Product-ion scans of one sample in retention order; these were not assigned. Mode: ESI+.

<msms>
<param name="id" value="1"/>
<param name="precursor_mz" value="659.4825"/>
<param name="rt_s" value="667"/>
<mz>591.4916 592.4969 150.1371 229.1645 310.9661 283.0360 593.4280 158.9696 134.9815 363.3575 640.4200 417.3398 495.2222 181.0524</mz>
<RelativeIntensity>100.0 20.8 16.8 14.3 14.0 12.1 11.9 11.6 11.4 11.0 9.8 9.3 9.3 9.1</RelativeIntensity>
</msms>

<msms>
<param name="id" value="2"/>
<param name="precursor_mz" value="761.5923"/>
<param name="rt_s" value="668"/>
<mz>761.5871 758.5925 757.5939 622.4781 759.5515 621.4776 622.5428 196.0087 478.3408 351.2074 677.5286 261.2198 613.4754 721.0435</mz>
<RelativeIntensity>100.0 23.1 21.7 18.6 17.8 16.9 15.5 15.2 15.0 14.7 14.7 14.2 14.2 14.2</RelativeIntensity>
</msms>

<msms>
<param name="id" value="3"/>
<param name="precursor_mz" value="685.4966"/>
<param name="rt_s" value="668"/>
<mz>617.5129 618.5116 559.4883 301.2377 447.3940 115.9652 653.5022 651.5681 682.2693 204.1164 497.4120 335.2032 620.5220 638.6588</mz>
<RelativeIntensity>100.0 49.1 21.7 17.3 12.3 12.2 11.9 11.6 11.1 10.7 10.7 10.6 10.6 10.6</RelativeIntensity>
</msms>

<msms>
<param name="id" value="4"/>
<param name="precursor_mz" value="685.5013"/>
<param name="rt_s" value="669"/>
<mz>617.5111 618.5184 619.5147 238.9198 665.5871 264.2656 683.5091 176.1168 347.2492 618.4146 620.5117 327.2151 683.6377 618.4677</mz>
<RelativeIntensity>100.0 42.0 14.0 9.1 8.4 8.3 7.2 7.1 6.6 6.5 6.5 6.2 6.1 5.8</RelativeIntensity>
</msms>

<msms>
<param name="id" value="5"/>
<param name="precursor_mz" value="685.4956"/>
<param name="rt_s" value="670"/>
<mz>617.5164 618.5112 397.2870 301.2178 685.4938 277.2246 683.4626 361.2812 586.9518 682.3079 239.0861 683.6205 563.4786 622.4905</mz>
<RelativeIntensity>100.0 54.3 12.0 10.7 10.1 9.2 8.6 8.1 7.9 7.7 7.4 7.2 7.1 6.9</RelativeIntensity>
</msms>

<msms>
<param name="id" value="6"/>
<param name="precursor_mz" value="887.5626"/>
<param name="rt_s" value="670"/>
<mz>885.5460 575.2716 593.2817 515.2504 884.5297 869.5615 594.2685 575.3193 826.5308 592.2626 121.9529 576.2574 885.3947 461.2531</mz>
<RelativeIntensity>100.0 39.3 15.2 13.1 12.4 10.1 8.6 8.1 8.0 7.1 7.0 6.9 6.9 6.7</RelativeIntensity>
</msms>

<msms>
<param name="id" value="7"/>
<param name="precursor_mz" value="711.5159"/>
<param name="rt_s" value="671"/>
<mz>643.5231 644.5349 458.3656 645.5295 708.0355 483.3370 247.2033 341.2838 257.2323 643.4163 707.7203 643.4547 518.6226 607.4014</mz>
<RelativeIntensity>100.0 52.5 23.0 20.2 13.9 10.2 9.8 8.5 8.3 8.3 7.9 7.4 7.2 7.1</RelativeIntensity>
</msms>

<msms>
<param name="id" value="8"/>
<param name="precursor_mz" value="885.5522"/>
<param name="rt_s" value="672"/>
<mz>885.5499 825.5338 575.2681 515.2426 544.7250 603.4653 487.2609 609.2640 826.5301 189.1333 869.5482 576.2820 531.2374 547.2777</mz>
<RelativeIntensity>100.0 4.2 3.8 2.5 2.2 1.9 1.8 1.7 1.6 1.6 1.6 1.5 1.4 1.4</RelativeIntensity>
</msms>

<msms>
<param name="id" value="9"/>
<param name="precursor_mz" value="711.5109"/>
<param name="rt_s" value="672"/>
<mz>643.5159 644.5436 645.5443 709.4816 575.4093 369.1576 429.3650 664.4555 708.1728 298.2691 504.2661 574.4875 668.5652 174.9552</mz>
<RelativeIntensity>100.0 41.7 17.7 11.0 7.3 6.7 6.7 6.6 6.2 5.9 5.5 5.4 5.3 5.2</RelativeIntensity>
</msms>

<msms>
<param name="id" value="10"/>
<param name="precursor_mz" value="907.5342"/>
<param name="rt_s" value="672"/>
<mz>907.5363 661.2949 662.3155 575.2498 548.2744 577.2809 662.3506 298.2203 517.2335 905.5828 332.0959 627.2135 891.9565 459.2238</mz>
<RelativeIntensity>100.0 21.2 17.3 15.9 11.9 10.6 9.8 8.2 8.2 8.1 7.4 7.4 7.3 7.2</RelativeIntensity>
</msms>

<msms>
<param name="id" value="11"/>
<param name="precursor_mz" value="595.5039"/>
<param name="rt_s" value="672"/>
<mz>317.2045 318.2092 593.5867 227.1245 593.2743 135.1174 146.0571 296.2732 311.3101 119.9540 519.5399 460.2016 593.3529 593.3925</mz>
<RelativeIntensity>100.0 26.3 11.5 11.3 10.8 8.8 7.8 7.4 7.2 6.8 6.1 6.0 6.0 6.0</RelativeIntensity>
</msms>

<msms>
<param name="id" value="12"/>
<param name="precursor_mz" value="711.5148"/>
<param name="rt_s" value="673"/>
<mz>643.5234 644.5298 645.5143 374.2719 220.0635 147.1156 613.4648 255.0821 247.2445 619.2739 693.4796 303.2941 353.2905 538.4887</mz>
<RelativeIntensity>100.0 49.0 10.9 9.1 8.8 8.0 8.0 6.8 6.4 6.4 6.2 6.1 5.9 5.9</RelativeIntensity>
</msms>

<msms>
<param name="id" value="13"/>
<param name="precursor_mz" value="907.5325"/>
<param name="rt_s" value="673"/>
<mz>907.5284 149.1350 661.3069 607.2601 592.2679 213.0973 903.0812 865.5302 657.5434 905.7396 626.2784 539.2471 546.5923 547.2732</mz>
<RelativeIntensity>100.0 10.5 10.5 10.2 8.8 8.0 7.8 7.6 7.4 7.2 6.8 6.8 6.5 6.4</RelativeIntensity>
</msms>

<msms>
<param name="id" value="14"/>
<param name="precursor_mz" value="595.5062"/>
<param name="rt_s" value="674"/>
<mz>317.2119 593.2762 318.2331 318.2070 214.0527 548.2966 186.9975 319.2205 431.2358 595.5062 444.3288 547.2816 179.0920</mz>
<RelativeIntensity>100.0 10.4 9.5 9.1 8.1 7.9 7.3 7.1 7.1 5.0 4.3 4.1 4.0</RelativeIntensity>
</msms>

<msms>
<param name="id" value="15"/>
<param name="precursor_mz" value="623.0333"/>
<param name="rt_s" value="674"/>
<mz>623.0286 540.0115 558.0093 455.9913 393.9732 477.9936 540.9957 475.9975 269.9407 520.9922 331.9554 457.9814 333.9443 415.9625</mz>
<RelativeIntensity>100.0 77.0 30.0 28.1 24.4 21.4 20.8 19.2 16.9 16.1 15.9 15.9 12.3 10.9</RelativeIntensity>
</msms>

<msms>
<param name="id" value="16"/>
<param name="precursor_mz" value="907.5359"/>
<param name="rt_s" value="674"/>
<mz>907.5350 576.2712 619.4009 219.2129 607.2565 904.5895 515.2507 346.9909 871.6960 470.4034 538.2469 561.3663 123.1207 608.2635</mz>
<RelativeIntensity>100.0 15.5 14.2 14.0 12.2 12.2 12.1 10.8 10.6 10.5 10.5 9.4 9.1 8.9</RelativeIntensity>
</msms>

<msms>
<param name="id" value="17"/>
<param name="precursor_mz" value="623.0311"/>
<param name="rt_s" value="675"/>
<mz>540.0081 477.9978 558.0145 393.9684 455.9910 475.9942 415.9744 541.0047 248.9129 334.0594 270.9876 413.9946 620.3727 246.9935</mz>
<RelativeIntensity>100.0 84.4 70.5 69.3 44.3 34.2 32.8 31.6 24.6 23.4 20.5 20.5 19.3 18.9</RelativeIntensity>
</msms>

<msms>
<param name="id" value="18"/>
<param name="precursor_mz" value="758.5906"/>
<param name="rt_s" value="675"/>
<mz>690.5957 691.6042 692.6102 195.0041 756.6213 755.5554 576.4509 257.2069 391.2972 758.5799 323.1881 482.3762 699.5670 701.6042</mz>
<RelativeIntensity>100.0 36.9 16.0 12.6 11.8 9.4 8.4 7.7 6.8 6.6 6.5 6.1 5.8 5.8</RelativeIntensity>
</msms>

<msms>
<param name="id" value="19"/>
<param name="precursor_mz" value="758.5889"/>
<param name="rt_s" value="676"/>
<mz>690.6042 691.6027 757.0106 692.6098 195.0041 755.5858 756.5984 756.4754 185.9870 712.5998 319.2220 164.0085 689.8394 207.0972</mz>
<RelativeIntensity>100.0 42.3 21.2 13.9 11.1 7.0 7.0 6.7 6.7 6.7 6.3 6.2 6.2 6.1</RelativeIntensity>
</msms>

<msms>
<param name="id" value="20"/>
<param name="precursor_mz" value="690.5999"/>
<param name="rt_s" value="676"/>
<mz>690.6071 687.5833 575.4984 565.0132 688.5661 299.0653 207.0181 263.2340 646.9916 589.4060 396.2448 650.0343 646.5214 651.0036</mz>
<RelativeIntensity>100.0 19.6 17.7 17.1 14.5 13.0 12.6 11.3 10.7 10.2 9.7 9.7 9.2 8.7</RelativeIntensity>
</msms>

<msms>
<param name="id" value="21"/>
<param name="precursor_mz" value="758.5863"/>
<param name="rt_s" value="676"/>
<mz>690.5996 691.5970 756.9751 756.5813 692.6104 109.0979 195.0028 621.4720 320.2222 181.0908 758.5762 331.1899 604.5082 719.4658</mz>
<RelativeIntensity>100.0 51.1 8.4 7.9 7.6 7.0 6.6 6.5 6.4 6.1 5.8 5.7 5.7 5.7</RelativeIntensity>
</msms>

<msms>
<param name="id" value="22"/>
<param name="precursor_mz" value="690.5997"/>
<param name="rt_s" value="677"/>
<mz>690.6006 354.1497 631.5781 428.1873 597.4807 397.3309 622.0400 372.2487 688.5584 687.4288 172.0288 605.4107 620.5800 606.4835</mz>
<RelativeIntensity>100.0 12.2 11.8 11.6 11.6 10.3 10.2 9.6 9.5 9.1 8.6 8.3 8.3 8.0</RelativeIntensity>
</msms>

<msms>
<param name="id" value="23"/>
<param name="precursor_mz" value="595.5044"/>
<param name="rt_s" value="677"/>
<mz>317.2133 318.2119 220.0806 147.1211 593.5776 319.2061 347.0135 340.3599 225.1681 595.5116 424.2618 253.9131 559.8875 589.7541</mz>
<RelativeIntensity>100.0 32.6 11.4 9.9 9.7 8.5 8.5 8.1 7.8 7.8 7.7 7.3 7.3 6.7</RelativeIntensity>
</msms>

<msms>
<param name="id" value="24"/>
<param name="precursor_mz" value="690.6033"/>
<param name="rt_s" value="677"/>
<mz>690.6022 647.3912 437.4443 241.1874 536.4145 622.0482 651.5484 688.6208 258.0663 651.5945 312.0707 335.1871 619.5624 601.2859</mz>
<RelativeIntensity>100.0 11.5 9.2 9.1 9.0 8.8 8.0 7.6 7.4 7.3 7.0 7.0 7.0 6.9</RelativeIntensity>
</msms>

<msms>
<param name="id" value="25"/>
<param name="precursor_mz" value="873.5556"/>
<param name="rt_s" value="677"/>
<mz>595.2538 535.2245 596.2562 594.2842 503.2415 536.2382 594.2421 437.2915 870.6655 214.0229 597.2678 249.2219 870.5112 871.6153</mz>
<RelativeIntensity>100.0 50.1 46.3 21.7 19.4 17.7 16.1 16.0 15.0 14.5 14.1 14.0 11.8 11.8</RelativeIntensity>
</msms>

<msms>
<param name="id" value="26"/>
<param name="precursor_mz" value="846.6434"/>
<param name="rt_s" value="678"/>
<mz>846.6387 604.4510 843.5409 821.9036 843.6687 675.4843 255.1650 123.1154 446.3611 380.2091 842.6442 408.2201 282.2797 735.5228</mz>
<RelativeIntensity>100.0 20.1 19.0 16.4 15.0 14.5 14.0 13.7 12.9 12.7 12.5 11.9 11.4 11.4</RelativeIntensity>
</msms>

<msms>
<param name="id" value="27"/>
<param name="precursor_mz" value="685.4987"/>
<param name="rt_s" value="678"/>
<mz>617.5125 618.5114 619.5155 365.1323 250.1623 150.0502 241.0444 261.1377 361.2675 621.8532 314.2789 403.2120 305.2491 620.5231</mz>
<RelativeIntensity>100.0 66.3 19.1 12.1 10.9 10.6 9.9 8.6 8.4 8.1 7.8 7.7 7.6 7.6</RelativeIntensity>
</msms>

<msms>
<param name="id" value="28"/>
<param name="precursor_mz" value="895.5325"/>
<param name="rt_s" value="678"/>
<mz>541.2217 542.2230 617.2330 655.2457 618.2335 543.2306 619.2405 273.0675 542.3015 524.2822 542.3455 514.2416 128.0696 226.9554</mz>
<RelativeIntensity>100.0 36.2 35.0 13.0 10.3 8.4 5.1 5.1 4.8 4.6 4.6 4.3 4.2 4.1</RelativeIntensity>
</msms>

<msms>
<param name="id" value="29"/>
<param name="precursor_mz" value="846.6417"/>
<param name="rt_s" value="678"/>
<mz>846.6386 734.5344 844.6500 734.5953 844.0276 190.9051 433.3042 512.3687 684.6625 825.6876 742.5981 844.5722 677.5447 124.0731</mz>
<RelativeIntensity>100.0 15.8 14.3 10.3 9.0 8.8 8.7 8.2 7.8 7.7 7.6 7.3 7.1 7.0</RelativeIntensity>
</msms>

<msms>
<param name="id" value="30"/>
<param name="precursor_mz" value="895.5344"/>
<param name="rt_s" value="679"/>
<mz>541.2156 542.2139 617.2368 895.5327 543.2122 618.2469 173.1525 544.1970 541.2991 131.0315 477.3751 621.2346 561.4732 109.1001</mz>
<RelativeIntensity>100.0 39.0 27.3 18.7 11.5 10.5 8.2 8.2 6.8 6.4 6.3 5.9 5.0 4.7</RelativeIntensity>
</msms>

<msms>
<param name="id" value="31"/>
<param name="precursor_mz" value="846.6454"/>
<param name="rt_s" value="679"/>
<mz>846.6420 239.1175 395.2803 577.4774 605.4504 282.1056 365.1634 781.5132 757.5980 353.9447 365.2667 775.5782 804.6030 291.2220</mz>
<RelativeIntensity>100.0 18.3 15.5 13.3 13.0 12.3 12.0 11.7 10.9 10.3 10.2 9.4 9.4 9.1</RelativeIntensity>
</msms>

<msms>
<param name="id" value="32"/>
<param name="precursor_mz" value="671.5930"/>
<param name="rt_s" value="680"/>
<mz>671.5974 669.9144 280.2704 267.1194 410.2579 622.0392 396.2104 276.1629 395.2691 262.2556 143.0893 625.9907 385.2791 233.1800</mz>
<RelativeIntensity>100.0 35.8 19.2 16.0 14.6 14.6 13.0 12.7 12.7 12.4 12.2 11.9 11.6 11.2</RelativeIntensity>
</msms>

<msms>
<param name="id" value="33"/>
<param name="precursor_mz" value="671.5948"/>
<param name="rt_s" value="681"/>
<mz>671.5956 669.5854 133.1031 633.5856 647.9284 614.5667 306.1937 668.5917 513.2662 429.2448 668.5377 175.0089 415.2156 579.5311</mz>
<RelativeIntensity>100.0 12.7 8.4 8.1 7.2 6.9 6.5 6.2 6.1 6.0 5.9 5.3 5.1 5.0</RelativeIntensity>
</msms>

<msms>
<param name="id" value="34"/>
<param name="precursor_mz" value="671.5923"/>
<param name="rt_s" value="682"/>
<mz>671.5984 116.9981 669.5894 669.9300 669.4290 335.1468 559.3602 196.0485 353.1875 551.5143 605.4951 670.0281 561.3608 604.5618</mz>
<RelativeIntensity>100.0 24.7 23.3 19.9 12.8 12.5 11.9 11.5 11.5 10.9 10.3 10.3 10.0 10.0</RelativeIntensity>
</msms>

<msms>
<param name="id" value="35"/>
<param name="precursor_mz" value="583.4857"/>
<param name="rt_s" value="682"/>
<mz>583.4873 297.3177 538.4475 426.9309 581.5692 581.2928 580.5964 180.0831 185.0393 449.3094</mz>
<RelativeIntensity>100.0 12.1 12.1 10.7 9.3 9.0 8.8 7.7 7.5 6.7</RelativeIntensity>
</msms>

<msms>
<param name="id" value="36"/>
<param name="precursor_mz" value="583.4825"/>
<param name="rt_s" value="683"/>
<mz>525.4972 300.1607 564.4457 410.1943 369.2469 537.4498 306.2018 581.4747 515.3534 581.2122 580.5150 562.5854 578.3589</mz>
<RelativeIntensity>100.0 94.6 90.5 81.1 77.1 77.1 73.0 67.6 58.1 55.4 51.4 50.0 35.1</RelativeIntensity>
</msms>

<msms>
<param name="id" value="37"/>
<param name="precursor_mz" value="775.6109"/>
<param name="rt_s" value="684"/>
<mz>645.4640 646.4739 775.6013 773.5952 771.6990 195.0011 459.4296 459.3360 145.0610 381.2238 647.4976 687.9738 335.2597 678.5935</mz>
<RelativeIntensity>100.0 53.3 37.1 19.0 12.5 12.1 11.9 11.6 10.3 10.1 9.7 9.6 9.1 7.8</RelativeIntensity>
</msms>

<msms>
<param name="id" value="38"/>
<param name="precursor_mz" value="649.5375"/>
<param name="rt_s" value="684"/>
<mz>649.5313 647.4280 578.9730 129.0745 299.2013 559.5063 608.2346 257.2221 187.0074 119.9568 341.2629 624.9128 589.0140 575.5149</mz>
<RelativeIntensity>100.0 15.7 15.0 14.8 13.2 12.4 11.8 11.2 10.8 9.3 8.7 8.7 8.2 8.1</RelativeIntensity>
</msms>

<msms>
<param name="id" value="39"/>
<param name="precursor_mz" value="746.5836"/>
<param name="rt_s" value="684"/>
<mz>678.5955 679.6070 680.6035 744.5416 743.5487 743.5093 678.6816 744.8580 413.3004 123.0801 195.0106 214.1742 744.1639 158.1063</mz>
<RelativeIntensity>100.0 53.8 18.3 18.2 17.1 15.8 15.2 15.1 11.8 11.2 10.7 10.6 10.5 10.4</RelativeIntensity>
</msms>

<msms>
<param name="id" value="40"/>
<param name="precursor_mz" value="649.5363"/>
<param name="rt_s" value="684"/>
<mz>649.5277 647.5109 646.6683 647.3970 646.4516 647.4380 604.4408 211.1060 133.9753 607.4969 646.6121 383.0182 506.9351 647.6190</mz>
<RelativeIntensity>100.0 24.8 21.3 18.1 15.9 15.7 15.0 14.4 14.1 13.7 12.9 12.0 11.8 11.5</RelativeIntensity>
</msms>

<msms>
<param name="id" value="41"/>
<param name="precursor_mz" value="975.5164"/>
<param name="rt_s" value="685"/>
<mz>553.2261 629.2332 907.5475 554.2148 633.2007 630.2423 908.5267 619.1907 929.5341 554.2617 575.1967 254.9695 575.2240 823.5900</mz>
<RelativeIntensity>100.0 82.9 53.6 40.3 26.2 21.0 19.3 17.9 16.6 16.3 15.4 14.0 13.2 13.0</RelativeIntensity>
</msms>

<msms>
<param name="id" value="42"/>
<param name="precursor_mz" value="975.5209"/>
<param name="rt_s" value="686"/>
<mz>553.2266 629.2341 907.5355 554.2174 929.5095 575.2194 908.5256 909.5731 910.5507 555.2361 631.2281 554.3368 576.1526 630.2634</mz>
<RelativeIntensity>100.0 95.8 81.9 34.5 31.9 27.8 25.9 23.8 22.2 17.6 16.7 13.1 12.8 12.6</RelativeIntensity>
</msms>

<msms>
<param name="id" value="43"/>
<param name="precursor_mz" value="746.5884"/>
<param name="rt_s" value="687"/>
<mz>678.5967 679.6080 680.6059 743.5206 746.5953 744.1734 571.0557 362.2645 700.5850 157.9873 744.6243 678.9369 744.4191 580.4487</mz>
<RelativeIntensity>100.0 40.8 27.7 19.4 17.5 14.5 11.2 11.0 11.0 10.8 10.7 10.3 9.8 9.7</RelativeIntensity>
</msms>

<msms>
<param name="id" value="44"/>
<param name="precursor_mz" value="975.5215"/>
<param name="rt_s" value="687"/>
<mz>553.2242 907.5345 629.2387 908.5340 554.2238 619.1861 631.2632 555.2645 552.2138 630.2494 907.4728 597.2339 930.5235 553.1261</mz>
<RelativeIntensity>100.0 94.1 89.7 37.0 30.6 17.1 15.8 15.3 14.6 13.6 13.6 13.2 13.2 10.2</RelativeIntensity>
</msms>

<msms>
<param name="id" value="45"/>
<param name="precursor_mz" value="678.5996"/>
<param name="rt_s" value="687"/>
<mz>678.6086 675.5607 500.9496 675.6344 676.5769 159.0724 520.4313 483.1631 675.2774 283.1565 652.3245 591.2988 676.5266 337.2317</mz>
<RelativeIntensity>100.0 30.6 15.0 14.9 13.7 13.0 12.9 10.3 10.1 9.9 9.6 9.4 9.0 8.4</RelativeIntensity>
</msms>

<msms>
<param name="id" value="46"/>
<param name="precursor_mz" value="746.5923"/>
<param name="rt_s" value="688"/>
<mz>678.5991 679.5997 744.6003 195.1015 433.2378 678.5200 597.4933 195.0020 678.0341 680.6144 744.4895 733.1944 335.2113 187.0437</mz>
<RelativeIntensity>100.0 53.9 9.9 8.7 7.0 6.7 6.6 6.3 6.2 6.1 6.0 5.9 5.8 5.7</RelativeIntensity>
</msms>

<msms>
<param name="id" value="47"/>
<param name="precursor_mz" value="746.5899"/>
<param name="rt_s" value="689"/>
<mz>678.6008 679.5938 195.0025 680.6014 744.4627 461.3192 744.5992 347.1787 746.5794 163.1457 743.5566 706.9736 404.3359 632.4664</mz>
<RelativeIntensity>100.0 43.8 21.5 21.4 12.0 11.5 11.3 11.2 11.1 8.3 7.8 7.6 7.2 7.2</RelativeIntensity>
</msms>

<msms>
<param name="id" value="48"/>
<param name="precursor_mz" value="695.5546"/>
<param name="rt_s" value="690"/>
<mz>695.5493 467.3481 575.5054 597.4989 245.2317 95.0906 124.0972 361.1208 120.9661 307.1880 468.3578 524.9229 503.3345 157.9971</mz>
<RelativeIntensity>100.0 46.9 39.6 26.2 20.9 17.9 17.2 17.2 16.9 14.8 14.7 14.7 12.6 12.2</RelativeIntensity>
</msms>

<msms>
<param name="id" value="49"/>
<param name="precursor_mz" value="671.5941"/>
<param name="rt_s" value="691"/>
<mz>669.5772 671.5956 669.9504 606.5176 559.3781 433.3282 668.8280 177.0874 514.5493 646.4420 239.1050 482.9942 361.8784 509.3806</mz>
<RelativeIntensity>100.0 77.1 27.9 17.0 15.5 13.9 13.6 13.2 12.5 12.1 12.0 12.0 11.2 11.0</RelativeIntensity>
</msms>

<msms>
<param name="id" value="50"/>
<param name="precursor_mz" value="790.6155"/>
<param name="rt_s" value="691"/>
<mz>722.6224 723.6307 724.6419 420.2656 475.4557 723.5482 786.5153 790.6216 275.7597 325.2336 787.6044 480.3328 351.2584 723.7465</mz>
<RelativeIntensity>100.0 40.6 32.2 17.6 17.3 16.2 14.6 14.2 13.4 12.7 12.6 11.1 10.6 10.5</RelativeIntensity>
</msms>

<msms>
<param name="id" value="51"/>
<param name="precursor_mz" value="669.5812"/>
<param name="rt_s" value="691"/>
<mz>669.5811 427.3359 667.1082 115.9639 241.0265 598.4891 597.4570 666.6874 666.6179 668.0416 135.9688 101.0740 497.4073 606.4692</mz>
<RelativeIntensity>100.0 9.4 8.8 8.5 8.2 7.9 7.3 7.0 6.7 6.7 6.6 6.5 6.5 5.7</RelativeIntensity>
</msms>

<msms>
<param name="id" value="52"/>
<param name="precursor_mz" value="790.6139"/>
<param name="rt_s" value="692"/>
<mz>722.6220 723.6339 420.2682 724.6304 340.2891 421.2640 724.9705 146.0203 117.9628 195.1322 95.0858 489.4296 724.0175</mz>
<RelativeIntensity>100.0 51.5 17.8 16.5 8.2 7.7 5.9 5.7 4.9 4.6 4.1 4.1 4.1</RelativeIntensity>
</msms>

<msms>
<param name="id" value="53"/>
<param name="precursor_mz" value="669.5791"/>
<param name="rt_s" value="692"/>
<mz>669.5853 164.1505 604.5516 667.0975 582.5686 324.1288 359.2467 377.3406 430.0309 561.4813 666.7155 270.2834 313.2661 281.2274</mz>
<RelativeIntensity>100.0 11.2 10.9 10.6 10.5 9.7 8.6 7.7 7.7 7.7 7.7 7.6 7.4 7.3</RelativeIntensity>
</msms>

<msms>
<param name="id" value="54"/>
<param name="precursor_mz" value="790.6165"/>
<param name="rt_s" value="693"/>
<mz>722.6292 723.6349 790.6237 724.6401 420.2859 420.2578</mz>
<RelativeIntensity>100.0 35.9 11.7 9.3 6.2 4.9</RelativeIntensity>
</msms>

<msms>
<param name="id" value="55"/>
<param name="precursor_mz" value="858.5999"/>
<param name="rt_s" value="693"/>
<mz>722.6296 723.6228 723.6630 728.5609 855.6961 727.5350 337.2334 420.2401 248.1326 421.2805 335.2278 771.5884 855.2507 420.2764</mz>
<RelativeIntensity>100.0 38.2 17.5 17.2 16.0 13.8 13.4 11.0 10.7 10.1 9.8 9.4 9.3 9.2</RelativeIntensity>
</msms>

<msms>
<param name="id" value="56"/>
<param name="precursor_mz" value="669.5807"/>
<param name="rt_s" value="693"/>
<mz>669.5824 193.1223 249.0321 623.0206 485.3698 416.2582 280.2682 585.4165 589.4177 609.5176 561.4055 622.0092 585.5168 548.5018</mz>
<RelativeIntensity>100.0 13.1 12.1 11.3 10.8 9.8 8.8 8.8 8.8 8.5 8.2 8.0 7.9 7.5</RelativeIntensity>
</msms>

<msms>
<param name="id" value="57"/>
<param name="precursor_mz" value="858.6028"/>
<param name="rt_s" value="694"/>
<mz>722.6314 723.6359 727.5396 728.5598 415.9433 854.9577 328.2278 855.6752 770.5712 148.9286 537.3159 724.6716 491.3256 585.3815</mz>
<RelativeIntensity>100.0 42.1 21.4 18.0 14.7 14.7 13.7 12.6 12.3 12.2 11.6 11.3 11.0 10.7</RelativeIntensity>
</msms>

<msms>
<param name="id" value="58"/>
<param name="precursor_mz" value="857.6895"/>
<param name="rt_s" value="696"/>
<mz>722.6219 723.6217 727.5349 855.6102 683.5430 240.0542 728.5542 839.6776 855.6640 606.2610 330.2570 725.6341 769.6012 317.2015</mz>
<RelativeIntensity>100.0 61.4 21.7 16.8 16.3 16.1 15.7 15.0 12.8 11.9 11.2 10.8 10.8 10.6</RelativeIntensity>
</msms>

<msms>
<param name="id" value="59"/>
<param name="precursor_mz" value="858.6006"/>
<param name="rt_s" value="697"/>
<mz>722.6193 723.6136 727.5465 856.3959 240.0592 769.5804 673.5155 471.3722 840.7078 169.0833 583.2329 728.5582 841.5982 519.3859</mz>
<RelativeIntensity>100.0 23.8 18.0 11.7 11.5 10.3 10.2 9.5 9.0 8.9 8.6 8.4 8.0 7.7</RelativeIntensity>
</msms>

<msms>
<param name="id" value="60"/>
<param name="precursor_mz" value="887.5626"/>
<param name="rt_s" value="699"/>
<mz>609.2702 887.5585 608.2604 609.2237 591.2419 367.2559 591.2719 193.1158 754.6110 309.2168 856.0389 555.4901 583.4346 606.2256</mz>
<RelativeIntensity>100.0 57.8 43.8 33.1 26.5 22.7 21.6 20.5 20.5 17.5 17.5 16.7 16.0 15.8</RelativeIntensity>
</msms>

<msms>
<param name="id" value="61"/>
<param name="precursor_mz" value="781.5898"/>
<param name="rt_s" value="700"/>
<mz>781.5894 184.0718 208.1778 722.6360 419.0129 525.3854 471.3075 247.2356 381.3195 208.0011 319.2168 713.5979 437.1484 189.0119</mz>
<RelativeIntensity>100.0 77.4 18.0 17.8 17.6 17.6 17.3 16.7 16.2 14.0 13.6 13.6 13.3 13.1</RelativeIntensity>
</msms>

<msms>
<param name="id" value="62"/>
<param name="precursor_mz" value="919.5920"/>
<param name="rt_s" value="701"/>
<mz>919.6006 641.2917 582.2844 917.7299 642.3140 640.3051 581.2745 640.3655 855.6069 637.2562 641.2397 609.2935 330.2481 643.2811</mz>
<RelativeIntensity>100.0 45.1 28.2 25.1 24.1 21.0 19.8 10.8 10.3 10.0 8.7 7.8 7.7 7.7</RelativeIntensity>
</msms>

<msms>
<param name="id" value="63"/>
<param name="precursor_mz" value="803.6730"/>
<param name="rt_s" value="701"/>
<mz>803.6726 673.5043 734.6615 735.6670 619.4541 674.5006 291.2610 146.9877 213.1046 597.5363 735.5677 417.2474 227.1403 327.1307</mz>
<RelativeIntensity>100.0 35.3 31.0 25.5 15.7 15.4 15.1 13.1 12.7 12.7 12.6 12.4 12.1 12.1</RelativeIntensity>
</msms>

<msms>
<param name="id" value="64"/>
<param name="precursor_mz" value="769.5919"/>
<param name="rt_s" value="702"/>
<mz>769.5997 704.6194 705.6167 699.6141 597.5175 703.9915 744.8315 198.9789 745.1691 654.6621 401.3301 514.4022 513.3721 434.2571</mz>
<RelativeIntensity>100.0 40.4 32.3 17.7 17.4 16.8 15.8 15.7 14.1 13.6 13.4 13.2 12.5 12.1</RelativeIntensity>
</msms>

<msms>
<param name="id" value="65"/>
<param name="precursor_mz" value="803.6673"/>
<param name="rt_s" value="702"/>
<mz>803.6758 674.5111 734.6273 734.6730 393.2249 527.3816 735.6554 146.9861 357.2299 561.0617 263.2514 467.4010 377.1735 330.1959</mz>
<RelativeIntensity>100.0 38.1 36.2 31.6 29.8 21.1 19.3 18.9 18.6 18.4 17.8 16.2 16.0 15.8</RelativeIntensity>
</msms>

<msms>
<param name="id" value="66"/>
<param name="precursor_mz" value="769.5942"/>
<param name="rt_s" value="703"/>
<mz>769.5871 704.6212 198.9757 767.4933 753.5079 195.0970 491.3666 699.6193 598.4808 701.6114 195.0107 514.3385 517.2861 123.0403</mz>
<RelativeIntensity>100.0 42.1 29.4 28.5 24.6 23.6 22.8 19.7 19.5 19.1 18.9 18.9 17.9 17.7</RelativeIntensity>
</msms>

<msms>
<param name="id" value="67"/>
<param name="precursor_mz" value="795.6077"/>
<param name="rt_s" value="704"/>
<mz>795.6145 195.1003 793.5671 513.3401 793.4965 173.0244 607.2301 196.1037 592.4410 726.4689 494.3789 225.0348 603.4286 521.3867</mz>
<RelativeIntensity>100.0 23.7 21.4 18.5 17.6 15.4 14.9 14.8 14.3 14.3 13.0 12.6 12.2 12.1</RelativeIntensity>
</msms>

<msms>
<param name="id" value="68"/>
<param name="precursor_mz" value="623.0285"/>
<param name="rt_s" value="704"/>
<mz>540.0051 623.0289 558.0191 475.9957 331.9536 477.9893 413.9758 288.9314 393.9665 620.6095 353.9647 621.3733 261.0513 620.9833</mz>
<RelativeIntensity>100.0 92.1 35.9 29.0 28.7 28.0 24.9 24.6 22.4 17.3 16.4 16.0 15.7 15.5</RelativeIntensity>
</msms>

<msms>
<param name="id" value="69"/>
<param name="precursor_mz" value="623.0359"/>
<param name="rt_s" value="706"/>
<mz>623.0370 540.0118 331.9529 125.9937 477.9853 415.9720 252.0157 248.9138 122.9883 395.1321 558.0023 274.9321 558.0425 407.2613</mz>
<RelativeIntensity>100.0 60.6 34.3 21.7 18.2 13.8 11.3 10.9 10.8 10.5 10.3 10.2 10.1 10.0</RelativeIntensity>
</msms>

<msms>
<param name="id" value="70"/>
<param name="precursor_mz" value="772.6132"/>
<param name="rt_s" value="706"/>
<mz>704.6107 705.6104 704.7557 706.5987 233.1590 706.6512 705.0168 195.0015 623.0111 314.2888 363.2659 495.0038 521.2123 662.5117</mz>
<RelativeIntensity>100.0 46.5 12.4 11.5 8.4 8.4 6.9 6.8 6.7 6.2 5.9 5.9 5.9 5.9</RelativeIntensity>
</msms>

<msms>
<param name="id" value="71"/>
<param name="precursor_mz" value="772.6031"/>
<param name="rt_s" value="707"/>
<mz>704.6107 705.6155 706.6237 770.6307 360.2495 195.0028 583.2103 700.6331 726.6118 707.6499 179.1093 299.0488 701.6367 211.1363</mz>
<RelativeIntensity>100.0 56.1 22.3 10.2 9.8 6.3 5.9 5.8 5.8 5.4 5.1 4.8 4.7 4.6</RelativeIntensity>
</msms>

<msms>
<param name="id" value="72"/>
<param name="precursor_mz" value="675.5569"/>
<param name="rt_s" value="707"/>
<mz>675.5489 426.2032 673.5648 673.6121 286.2214 672.6352 404.9936 575.4886 647.1616 317.2123 575.5626 371.1539 563.4534 643.4963</mz>
<RelativeIntensity>100.0 19.1 16.9 12.6 12.3 12.2 11.9 11.1 10.8 10.5 10.1 9.8 8.7 7.8</RelativeIntensity>
</msms>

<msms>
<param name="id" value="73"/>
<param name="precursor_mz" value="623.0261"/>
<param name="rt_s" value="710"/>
<mz>623.0325 540.0023 477.9850 621.4092 393.9893 475.9914 558.0323 340.3639 540.9962 353.9231 620.4308 455.9910 477.9191 343.1769</mz>
<RelativeIntensity>100.0 73.3 21.6 19.9 19.8 14.9 13.7 12.0 10.9 10.5 10.4 10.1 10.1 9.2</RelativeIntensity>
</msms>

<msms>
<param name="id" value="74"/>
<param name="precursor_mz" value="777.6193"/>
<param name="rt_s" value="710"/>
<mz>777.6232 705.6346 706.6360 774.6187 184.0731 707.6133 775.6583 721.5871 355.0837 705.6986 713.6110 340.1786 775.7526 357.1664</mz>
<RelativeIntensity>100.0 44.9 28.7 24.9 22.2 20.5 19.6 11.4 10.1 10.0 9.2 8.5 8.4 7.9</RelativeIntensity>
</msms>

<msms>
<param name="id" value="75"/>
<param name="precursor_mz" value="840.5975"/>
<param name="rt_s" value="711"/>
<mz>704.6166 705.6136 408.3272 410.1801 173.0827 591.4839 351.2509 838.3625 709.3990 726.5972 805.5324 838.7692 379.2700 737.6133</mz>
<RelativeIntensity>100.0 50.2 11.0 10.9 10.6 9.8 8.8 8.6 8.0 7.3 7.1 7.1 6.8 6.5</RelativeIntensity>
</msms>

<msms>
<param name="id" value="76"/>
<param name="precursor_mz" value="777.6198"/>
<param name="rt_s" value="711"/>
<mz>777.6175 705.6025 706.6163 775.6127 707.6200 489.2605 532.4384 275.2767 760.7726 252.0646 774.9986 190.9728 600.4357 380.2549</mz>
<RelativeIntensity>100.0 56.0 40.0 32.1 21.1 16.4 15.1 14.1 13.9 12.9 12.9 12.7 11.5 11.2</RelativeIntensity>
</msms>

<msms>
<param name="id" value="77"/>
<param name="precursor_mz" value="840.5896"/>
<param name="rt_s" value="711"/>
<mz>704.6144 705.6130 706.6111 111.0803 251.1400 209.0213 574.0508 770.6534 840.5792 200.9832 779.9802 304.0696 531.3014 567.0172</mz>
<RelativeIntensity>100.0 47.2 22.6 18.8 13.6 12.3 12.3 11.5 11.5 11.3 11.3 10.5 10.3 9.8</RelativeIntensity>
</msms>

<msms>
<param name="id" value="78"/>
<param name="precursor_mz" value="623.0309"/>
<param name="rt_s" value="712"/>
<mz>623.0298 540.0090 558.0179 393.9721 455.9888 415.9726 477.9885 269.9341 274.9217 331.9600 375.9540 291.9480 344.0020 191.9534</mz>
<RelativeIntensity>100.0 56.9 45.2 28.6 26.9 22.2 19.8 18.3 13.6 12.6 12.5 11.8 11.8 11.5</RelativeIntensity>
</msms>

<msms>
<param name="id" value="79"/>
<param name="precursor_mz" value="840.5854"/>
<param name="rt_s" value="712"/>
<mz>704.6182 705.6067 706.5997 760.5601 729.6390 837.4081 275.0910 244.2198 201.0886 838.5654 637.2719 827.7438 561.4948 838.8853</mz>
<RelativeIntensity>100.0 26.4 20.5 17.1 16.3 15.0 14.7 14.2 13.3 12.3 11.5 11.0 10.2 10.1</RelativeIntensity>
</msms>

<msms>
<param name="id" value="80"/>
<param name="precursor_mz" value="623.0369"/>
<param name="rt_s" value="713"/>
<mz>623.0281 540.0004 477.9984 393.9594 475.9940 457.9871 455.9927 415.9700 516.0068 331.9642 558.0173 331.9403 478.9894 186.9700</mz>
<RelativeIntensity>100.0 74.9 35.1 29.2 24.5 18.4 18.1 17.8 16.7 15.2 14.8 14.7 14.7 14.3</RelativeIntensity>
</msms>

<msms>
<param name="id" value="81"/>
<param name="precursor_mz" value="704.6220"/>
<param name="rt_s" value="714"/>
<mz>704.6140 701.6035 592.3890 389.4238 148.9863 379.3117 161.1060 309.0690 129.0728 343.0078 212.9884 441.0381 701.4380 353.2589</mz>
<RelativeIntensity>100.0 28.0 13.7 12.6 12.5 12.0 11.9 11.7 11.1 10.4 9.7 9.0 8.6 8.4</RelativeIntensity>
</msms>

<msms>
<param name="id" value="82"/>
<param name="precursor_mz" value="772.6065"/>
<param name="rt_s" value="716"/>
<mz>704.6235 705.6249 726.6042 704.6908 619.5764 770.6171 335.1379 707.6033 706.6351 195.0070 702.6025 185.1328 199.0342 497.3727</mz>
<RelativeIntensity>100.0 46.3 16.4 15.7 10.1 9.8 8.5 7.8 7.4 7.2 7.2 6.8 6.5 6.4</RelativeIntensity>
</msms>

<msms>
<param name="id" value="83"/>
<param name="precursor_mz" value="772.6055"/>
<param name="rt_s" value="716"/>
<mz>704.6120 705.6235 706.6311 194.9983 355.0759 365.2434 691.2765 703.7932 479.3262 443.2683 483.3719 432.3621 448.4817 608.5459</mz>
<RelativeIntensity>100.0 58.8 27.5 20.5 15.9 13.8 12.2 12.2 10.2 9.8 9.1 8.7 8.3 8.3</RelativeIntensity>
</msms>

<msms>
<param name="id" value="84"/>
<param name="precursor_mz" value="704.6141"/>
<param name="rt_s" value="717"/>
<mz>704.6087 702.5575 672.5605 701.6095 192.1175 295.1641 145.0224 405.2322 623.3612 297.1735 661.5321 662.4858 638.5190 377.2980</mz>
<RelativeIntensity>100.0 17.8 16.4 16.1 14.9 14.2 13.9 12.2 11.5 11.2 11.2 11.0 10.5 10.2</RelativeIntensity>
</msms>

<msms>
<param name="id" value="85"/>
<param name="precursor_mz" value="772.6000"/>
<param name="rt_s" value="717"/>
<mz>705.6292 704.6058 770.6726 707.5530 706.6492 196.0097 728.4734 176.9988 187.1474 600.5444 206.1044 771.0105 234.1478 706.6124</mz>
<RelativeIntensity>100.0 92.8 29.7 27.3 22.0 18.4 15.7 15.5 15.1 14.0 13.6 13.5 12.4 12.4</RelativeIntensity>
</msms>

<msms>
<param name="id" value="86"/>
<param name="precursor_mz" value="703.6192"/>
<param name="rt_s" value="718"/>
<mz>622.4421 265.9640 579.3586 641.6398 429.0854 701.5662 265.1786 633.4559 453.2110 256.0858 279.9100 671.5366 420.2874 565.5205</mz>
<RelativeIntensity>100.0 80.0 80.0 73.9 73.1 73.1 72.2 71.3 66.1 56.5 56.5 55.7 53.9 53.1</RelativeIntensity>
</msms>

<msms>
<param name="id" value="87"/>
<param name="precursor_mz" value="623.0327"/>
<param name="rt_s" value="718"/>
<mz>623.0356 540.0110 477.9930 558.0297 541.0070 479.0106 353.9577 475.9912 393.9765 331.9543 267.9388 101.9892 209.1296 291.9463</mz>
<RelativeIntensity>100.0 69.7 52.2 34.5 33.3 21.0 20.1 20.1 19.9 17.8 13.8 13.4 13.4 13.1</RelativeIntensity>
</msms>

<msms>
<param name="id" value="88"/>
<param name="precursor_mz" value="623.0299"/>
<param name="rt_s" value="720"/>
<mz>623.0266 539.9996 393.9702 477.9922 413.9857 475.9987 558.0314 458.2814 415.9760 412.0030 620.6056 308.9312 579.5659 557.9904</mz>
<RelativeIntensity>100.0 48.7 46.6 40.5 26.4 26.1 16.8 15.2 15.1 12.9 12.7 12.0 10.8 10.4</RelativeIntensity>
</msms>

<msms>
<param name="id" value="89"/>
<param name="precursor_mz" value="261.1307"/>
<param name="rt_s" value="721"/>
<mz>261.1316 238.8843 185.0446 186.0464 205.1270 190.1100 169.0700 228.8909 219.1702 152.0812 192.8762 133.0752</mz>
<RelativeIntensity>100.0 27.1 18.4 14.0 13.8 12.6 11.7 11.5 10.9 9.5 5.9 5.5</RelativeIntensity>
</msms>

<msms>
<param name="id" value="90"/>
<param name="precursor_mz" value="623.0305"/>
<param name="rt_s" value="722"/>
<mz>623.0336 540.0046 558.0193 413.9743 415.9795 477.9856 191.9596 475.9800 393.9731 395.9680 332.9451 455.9896 621.4316 620.4325</mz>
<RelativeIntensity>100.0 69.3 43.5 22.0 20.5 19.3 19.0 19.0 18.7 16.1 12.4 12.4 11.9 11.3</RelativeIntensity>
</msms>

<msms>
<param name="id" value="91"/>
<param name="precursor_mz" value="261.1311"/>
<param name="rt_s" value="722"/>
<mz>261.1319 220.8776 174.9945 232.2044 217.8873 247.1056 145.0846 177.1072 185.0359 225.1686 126.9718 122.0835 246.8563 233.8969</mz>
<RelativeIntensity>100.0 10.7 8.8 8.2 7.6 7.6 7.2 6.4 6.3 5.7 5.6 5.5 5.4 4.0</RelativeIntensity>
</msms>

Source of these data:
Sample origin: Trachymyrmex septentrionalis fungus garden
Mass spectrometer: maXis
Material: fungus garden
Extract: dichloromethane-methanol 2:1
Latitude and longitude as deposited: 35.88 N, 78.76 W
Method: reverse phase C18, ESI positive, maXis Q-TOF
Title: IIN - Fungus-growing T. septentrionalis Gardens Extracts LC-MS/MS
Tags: Trachymyrmex septentrionalis, Fungus-growing ants
